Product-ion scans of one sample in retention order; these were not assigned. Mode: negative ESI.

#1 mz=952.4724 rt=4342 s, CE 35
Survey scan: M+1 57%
305.9734 9
307.1870 6
584.6100 11
609.1956 4
610.3913 8
625.4299 10
644.5353 5
645.5012 28
646.5041 65
679.3759 45
680.4262 49
771.3531 12
773.3126 6
788.1983 7
801.2853 13
815.3929 26
823.4140 14
824.5574 26
833.2755 19
860.2217 8
891.4942 6
909.5237 6
934.4043 14
935.3702 100
936.0732 14

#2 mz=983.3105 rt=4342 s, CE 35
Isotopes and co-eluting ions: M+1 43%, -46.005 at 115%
311.3620 23
457.0840 13
481.2784 15
491.3714 10
509.5825 12
530.4846 50
581.1055 11
605.5732 23
619.3638 14
653.4247 28
655.0531 24
665.6969 9
681.3853 17
726.9373 41
755.6437 22
757.4648 27
805.3689 11
832.8002 11
845.2240 72
897.4247 12
900.5674 100
903.4006 57
931.3319 10
938.8763 32
946.5381 39
964.2662 34
965.2227 69
967.2726 35

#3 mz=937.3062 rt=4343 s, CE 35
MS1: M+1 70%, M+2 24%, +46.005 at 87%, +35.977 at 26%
661.3685 5
679.2959 6
773.4382 8
799.2783 100

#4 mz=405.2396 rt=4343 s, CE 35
278.2368 9
343.3447 5
359.2188 100
361.3145 82

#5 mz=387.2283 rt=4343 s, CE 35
189.1387 6
221.1561 5
258.2684 26
341.1324 100
343.3805 19
369.3761 8

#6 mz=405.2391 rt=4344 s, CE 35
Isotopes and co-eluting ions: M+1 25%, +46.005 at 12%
233.2104 9
278.3189 9
341.2916 15
359.2591 79
361.3652 100
387.3444 7

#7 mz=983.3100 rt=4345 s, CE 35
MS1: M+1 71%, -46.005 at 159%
306.2265 29
391.3486 40
504.3375 17
531.3652 52
599.4937 16
664.3844 100
693.3503 29
707.2507 15
709.3043 17
772.6476 40
788.2893 30
793.4517 56
819.4849 58
829.3367 24
836.4042 13
847.1719 75
903.2506 43
907.3041 37
918.7832 47
921.6581 29
924.4916 13
925.3136 72
930.6312 40
938.4612 66
939.7267 79
946.1528 55
955.9885 29
964.5525 14

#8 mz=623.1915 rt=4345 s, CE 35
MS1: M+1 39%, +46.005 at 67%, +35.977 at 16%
217.0947 6
427.2563 8
444.2245 4
459.2599 17
503.2540 100
570.3986 4
579.2782 5

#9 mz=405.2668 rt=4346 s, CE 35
233.2089 7
278.2987 10
341.3145 9
343.2826 4
359.2314 68
361.3108 100
387.2690 5

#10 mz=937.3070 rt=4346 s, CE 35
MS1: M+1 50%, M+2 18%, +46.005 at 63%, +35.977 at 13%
799.2344 22
800.3919 100

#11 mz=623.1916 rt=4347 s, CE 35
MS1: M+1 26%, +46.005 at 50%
217.1374 8
443.4882 4
444.3468 6
459.2460 15
503.1804 100
579.4503 12

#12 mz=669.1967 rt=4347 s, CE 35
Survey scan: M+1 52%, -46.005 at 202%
253.8800 17
275.0925 16
311.2269 38
323.9591 17
327.1091 27
339.0925 12
412.2201 32
505.3926 22
540.2396 15
551.1851 82
567.5605 23
572.3493 17
578.5314 15
582.1677 52
585.0863 15
592.4038 15
601.2227 13
605.2526 31
606.3791 20
609.1276 20
611.6401 60
620.7241 18
625.8884 81
633.0070 14
642.0573 18
647.8907 63
650.5247 28
651.5829 100

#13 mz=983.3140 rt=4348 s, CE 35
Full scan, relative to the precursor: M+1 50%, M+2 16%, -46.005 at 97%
372.1568 7
460.2633 13
558.5309 8
582.6155 11
612.2573 28
653.4674 11
658.5326 11
762.2627 6
776.4584 4
806.2173 100
820.7693 11
823.3033 17
825.2488 9
851.5289 13
874.7108 12
929.7469 6
940.3146 40
957.0833 47
959.8259 9
966.8125 9

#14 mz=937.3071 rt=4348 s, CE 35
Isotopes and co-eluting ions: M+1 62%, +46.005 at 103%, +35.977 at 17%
680.5131 4
758.5460 5
799.4213 42
800.3181 100
875.7227 4
894.3370 10
920.3513 6

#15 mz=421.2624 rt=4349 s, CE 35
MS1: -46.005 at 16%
153.0157 4
157.1582 4
181.0258 30
225.0935 81
227.2680 5
248.1164 11
269.2081 14
325.3075 36
339.3647 32
341.2348 9
343.2421 20
349.1472 11
353.0494 27
356.0208 9
357.3564 100
359.3393 8
363.3795 5
375.2332 74
376.6921 7
377.2926 56
383.9554 6
389.3886 21
403.3290 42

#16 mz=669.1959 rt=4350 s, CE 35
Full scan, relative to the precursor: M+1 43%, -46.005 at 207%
273.1332 21
294.2487 19
311.0664 34
334.2077 32
341.0018 14
380.3379 23
415.3525 23
446.9692 15
481.5248 26
485.3295 11
489.1056 12
508.5122 32
520.7452 23
523.5606 10
530.0493 39
531.2111 17
578.8558 44
581.4744 18
585.1974 11
589.2599 26
609.3243 15
620.7534 19
621.4783 59
623.2117 97
624.8506 29
636.9836 31
650.2280 15
651.1337 100

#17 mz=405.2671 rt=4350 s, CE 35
233.2897 8
278.2891 7
343.3992 6
359.2570 21
361.3159 100

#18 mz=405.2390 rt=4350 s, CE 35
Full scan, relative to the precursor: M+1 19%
233.2000 10
234.1857 4
278.3195 4
310.9828 5
344.3202 8
360.2354 19
361.3266 88
362.3272 100

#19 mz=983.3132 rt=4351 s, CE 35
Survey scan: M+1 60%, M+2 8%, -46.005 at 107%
318.1660 25
391.2008 23
453.4066 26
533.6271 29
618.9786 15
650.4244 51
679.2706 40
776.4281 37
797.2819 26
803.1627 62
817.7067 89
821.4232 57
827.4423 100
855.7970 17
922.6974 71
924.6678 49
934.7971 67
935.5345 19
952.7760 49
964.7437 24

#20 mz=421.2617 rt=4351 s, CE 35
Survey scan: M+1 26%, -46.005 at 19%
180.9158 19
225.0028 100
264.9848 6
277.3242 5
321.1419 8
323.3820 4
341.4128 16
343.2726 4
357.3350 58
363.3805 5
375.2802 30
377.3546 56
389.3788 12
403.0952 28
404.1811 11
415.0324 5

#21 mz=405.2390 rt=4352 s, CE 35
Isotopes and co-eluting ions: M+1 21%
233.2184 10
234.2805 5
278.1365 4
344.4191 5
360.2512 13
361.3135 66
362.3220 100

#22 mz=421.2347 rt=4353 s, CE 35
145.0204 8
181.1227 26
225.0978 100
237.9037 5
241.0385 16
274.0978 9
275.1588 16
305.3545 4
321.3981 6
325.2530 43
337.2751 6
341.3871 5
343.3282 5
357.2562 50
358.3792 6
359.3145 27
375.2436 44
376.2989 5
377.3322 66
385.4583 5
389.4087 20
403.3218 22
404.1692 11

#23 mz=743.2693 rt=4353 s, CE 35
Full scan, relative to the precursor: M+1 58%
351.3750 7
369.2909 6
413.0956 7
413.7067 4
454.5569 7
470.5407 5
472.4858 7
505.4808 5
517.4157 9
530.8156 14
538.5720 5
551.3419 16
647.6070 7
661.9232 6
664.9844 5
665.6556 5
686.1746 4
687.2557 7
696.8214 8
697.4418 12
704.6783 10
711.4316 100
712.8912 4
725.4157 29
727.5506 12

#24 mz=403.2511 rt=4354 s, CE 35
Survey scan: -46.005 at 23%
149.0232 4
187.1795 6
247.1614 5
249.2605 12
273.1317 5
275.1678 6
276.3149 8
316.1569 6
339.3411 67
357.1962 100
358.6684 23
359.3160 79
366.9476 19
371.2600 6
384.8498 12
385.4707 26

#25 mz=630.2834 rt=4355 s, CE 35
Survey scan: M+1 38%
210.1080 12
254.1543 10
272.2187 100
357.2936 40
584.4624 8
585.1397 7
586.3871 6
612.4874 7
621.5496 4

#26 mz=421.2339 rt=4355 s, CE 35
131.1010 5
181.1350 24
208.9919 4
225.0134 100
241.2543 10
274.7419 14
292.9867 7
338.2787 4
339.3176 13
341.0218 5
343.2655 8
346.4235 8
357.2794 81
359.3035 17
363.1637 9
375.3450 15
376.2131 7
377.4154 83
389.3827 16
403.2400 17

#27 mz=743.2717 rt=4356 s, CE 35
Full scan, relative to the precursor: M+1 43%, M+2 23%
265.0676 5
277.2631 26
385.0757 9
426.1524 7
503.0101 6
517.4113 7
543.4600 7
549.4152 17
550.3380 6
566.6179 6
638.7687 12
656.8843 5
658.4563 13
668.2958 5
675.6959 5
697.2894 5
698.9611 19
699.7750 18
711.2900 100
721.5125 23
728.2321 5

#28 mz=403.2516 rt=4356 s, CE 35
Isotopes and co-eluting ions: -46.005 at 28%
274.2344 16
275.3080 5
325.1074 5
339.2844 59
357.2576 100
359.2609 78
385.2608 25

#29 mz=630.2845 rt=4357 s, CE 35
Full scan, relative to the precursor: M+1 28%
179.0087 4
210.1442 8
254.0789 8
272.2187 100
357.3450 22
398.4093 5
531.4615 5
583.5289 7
584.5626 6
586.3137 7
587.4658 4
603.2438 4

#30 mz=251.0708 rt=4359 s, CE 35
112.9035 1
122.9665 2
143.0566 2
160.9879 2
183.0698 1
193.1525 2
195.2197 1
205.0133 4
207.0524 21
208.2059 5
209.0271 2
222.1100 10
223.0947 19
232.2886 3
233.2493 2
234.8725 2
251.0697 100

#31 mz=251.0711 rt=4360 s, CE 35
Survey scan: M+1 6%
94.9984 8
97.1259 14
98.0124 5
122.9144 9
136.9278 4
144.9017 6
146.0580 9
149.0005 43
168.1389 7
190.9097 11
194.1574 10
204.9059 4
206.1716 37
207.2058 100
208.1355 34
209.1381 10
219.1204 8
223.1641 90
224.1322 7
233.2652 38
235.1575 22
236.0517 7

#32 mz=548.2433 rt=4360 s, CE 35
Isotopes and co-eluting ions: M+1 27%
231.0552 6
254.1078 26
270.1260 6
288.1268 36
306.2032 100
308.1968 5
340.0239 19
364.2186 8
382.0751 6
385.2395 9
415.9542 4
430.2627 10
452.3021 10
458.2892 5
470.3160 5
504.2877 16
512.2293 13
514.4195 14
516.4449 14
529.9395 9
530.6347 14

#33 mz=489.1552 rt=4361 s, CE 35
325.2287 32
351.1310 100
369.1271 36
381.1114 4
443.1796 5
471.3336 6

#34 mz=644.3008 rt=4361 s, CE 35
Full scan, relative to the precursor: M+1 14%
209.0213 10
210.2166 8
254.1921 14
272.1054 100
387.4297 12
392.3107 7
393.2221 9
446.3235 21
494.4839 8
495.1972 7
507.1356 19
538.5176 12
548.6846 12
582.4152 30
583.9632 10
589.2114 7
591.0790 10
597.8154 19
598.6710 23
599.2899 11
600.7076 16
606.4218 33
608.4586 10
611.0828 8
616.4056 9
621.9521 20
624.9175 7
627.0284 12

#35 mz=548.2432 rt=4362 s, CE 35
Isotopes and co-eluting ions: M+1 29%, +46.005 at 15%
170.1257 8
179.1278 14
191.8442 11
210.1953 7
236.2411 10
254.2227 52
288.1104 72
289.0539 7
306.0844 100
313.9124 5
316.0806 5
350.4086 12
370.3653 6
382.1446 11
426.4976 13
443.7814 9
445.3526 7
445.9955 16
452.4170 22
470.4188 5
476.3285 9
496.3340 6
502.3903 9
504.1627 76
514.4114 7
516.5499 10
530.1348 17
539.2626 7

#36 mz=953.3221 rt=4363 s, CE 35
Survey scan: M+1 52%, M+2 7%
306.1394 18
341.2029 13
581.2386 19
597.1418 45
609.3322 15
610.5367 27
625.3738 28
645.2960 69
679.2636 62
711.6281 15
741.4169 13
755.1588 31
756.6066 37
757.3732 60
759.1167 26
771.1682 14
777.3741 69
788.9990 17
801.3159 67
811.4621 14
815.3939 18
817.2933 12
829.2713 17
833.1205 39
861.4780 14
905.2498 33
934.4153 100
935.4819 59

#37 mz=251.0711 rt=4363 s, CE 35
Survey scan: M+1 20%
125.0761 4
133.1376 7
139.0520 14
141.0144 5
153.0767 7
156.0625 12
166.1289 6
179.1450 11
180.1145 63
181.0123 13
193.1406 8
195.0871 10
207.0389 36
208.0823 100
209.1055 42
210.1851 26
222.1627 14
224.0561 81

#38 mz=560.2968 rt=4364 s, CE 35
500.3179 100
514.3336 7
516.3521 5
542.2398 12

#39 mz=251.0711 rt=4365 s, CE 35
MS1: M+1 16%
117.0042 10
136.1142 5
167.1190 4
173.8683 5
179.0923 7
180.1356 12
181.1373 8
182.2365 4
193.1692 7
193.9973 11
205.9550 5
207.1188 59
208.0517 100
209.0981 41
222.1936 51
223.1030 93
224.2138 33

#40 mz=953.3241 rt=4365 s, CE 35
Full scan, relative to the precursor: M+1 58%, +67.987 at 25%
339.2158 13
351.1169 9
503.1324 10
549.5733 13
579.5763 14
597.3322 45
625.1990 20
645.7195 14
679.3624 29
711.3582 10
729.5061 10
741.2443 12
755.9763 33
757.1558 45
759.3259 21
777.3893 77
801.3206 38
811.2856 23
815.4532 45
817.2156 13
823.7888 9
829.1043 10
833.1973 14
890.1949 11
905.4301 37
909.2454 27
935.0322 100
935.6658 30

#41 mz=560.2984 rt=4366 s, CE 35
500.2977 100
501.2219 4
516.3788 4
542.2858 7

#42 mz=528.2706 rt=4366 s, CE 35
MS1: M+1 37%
318.1024 7
496.2715 100

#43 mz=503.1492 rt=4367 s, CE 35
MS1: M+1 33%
251.1517 100
268.8999 5
295.2067 54
338.8579 7
341.1633 5
351.2247 4
360.6817 6
365.1381 9
383.0279 50
387.1297 30
409.2220 12
414.5056 10
418.0958 7
418.9226 34
425.4449 5
430.2867 4
445.3304 9
457.1534 22
459.3676 16
466.1277 11
467.4554 16
470.2647 6
475.3722 4
485.7180 12
488.1073 9

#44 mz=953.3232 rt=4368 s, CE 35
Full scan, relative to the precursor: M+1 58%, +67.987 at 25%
455.4482 27
581.4039 19
582.3911 26
583.1705 23
597.2005 45
597.9652 33
680.4352 25
746.3932 20
748.6796 28
755.5137 29
756.2185 26
757.1993 68
758.2021 91
759.2818 22
760.3445 24
772.5298 41
777.2965 100
778.3094 39
800.2694 22
802.3076 42
812.2011 30
816.2570 90
833.9168 53
874.4037 31
906.0922 38
922.4624 26
935.4954 32
936.3358 74

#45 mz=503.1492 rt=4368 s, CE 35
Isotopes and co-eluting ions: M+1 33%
251.2229 36
252.1240 46
295.1082 94
296.0098 33
338.9046 26
339.7567 15
352.0239 12
359.2775 11
360.1136 11
375.3964 17
384.3145 10
388.4275 10
397.0692 32
416.2918 12
419.1379 15
428.0085 10
429.9587 15
434.2206 29
458.0753 22
459.5392 25
466.3959 16
467.8843 45
468.5242 55
473.2651 18
474.2092 16
485.9738 100
488.3132 15
500.2578 13

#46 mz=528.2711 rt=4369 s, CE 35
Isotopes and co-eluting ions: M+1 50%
318.2933 7
496.3594 100
510.1966 6

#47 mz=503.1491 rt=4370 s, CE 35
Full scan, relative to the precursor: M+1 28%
185.1293 5
251.0974 83
252.1469 100
260.7768 9
333.2861 6
339.0315 15
358.4233 6
373.3077 10
382.8249 9
386.9485 7
388.2802 5
400.1644 6
403.2234 7
414.2228 10
420.0617 5
432.2363 5
433.0507 5
434.3868 5
457.5564 25
458.5583 7
460.1468 5
465.3264 6
468.2247 26
470.3019 7
485.2158 18
486.3498 23
488.3891 12
489.5315 5

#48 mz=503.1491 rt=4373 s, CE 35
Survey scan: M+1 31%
223.0211 15
251.0197 80
251.9809 100
253.1630 88
296.1807 8
297.0645 23
333.3883 11
339.9356 14
343.0230 8
347.2407 9
366.9770 9
393.2520 24
397.1795 10
412.1185 23
436.6501 28
459.2259 62
460.0565 36
461.2913 99
462.3886 17
467.4514 15
468.8315 50
473.7713 16
474.4812 9
483.4025 69
486.5872 56
487.3302 20
489.6900 33
490.3596 80

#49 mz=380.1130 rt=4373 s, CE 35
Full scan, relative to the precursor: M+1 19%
128.0133 46
251.0477 100
252.0399 7
291.1886 4
334.7126 5
336.1383 4
362.2680 7

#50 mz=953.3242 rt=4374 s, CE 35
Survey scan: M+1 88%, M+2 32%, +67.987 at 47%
307.1164 15
333.4053 14
355.0991 11
580.1587 16
597.8278 34
598.4810 16
624.2916 17
646.9091 20
701.4866 44
702.5013 16
755.3286 12
756.2556 22
757.2349 48
758.4752 40
771.9874 34
777.3314 18
778.2768 54
790.9363 15
801.1899 20
802.2333 35
815.2031 21
834.4025 16
905.8553 19
909.7858 24
910.5200 26
918.0585 19
935.4214 20
936.3828 100

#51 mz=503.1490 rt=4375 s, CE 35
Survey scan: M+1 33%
208.1000 14
251.1469 58
252.2015 63
252.9975 100
285.3213 19
289.2372 11
295.0908 29
325.2215 17
333.0809 11
341.1124 15
384.0144 12
385.2251 12
403.2494 14
410.2956 16
419.1764 19
421.1667 26
425.4785 22
441.5193 18
443.5264 11
445.2207 18
446.3634 24
459.1384 15
461.0800 82
468.9315 31
478.4807 14
487.2536 73
489.2876 20
490.3805 31

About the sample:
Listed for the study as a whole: Petroselinum crispum, blank sample
Instrument: LTQ-FT (Thermo Fisher Scientific)
Run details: cultivar: Paramount; treatment: cultivation shelf grown; tissue: root
Dataset: LC-MS analysis of parsley
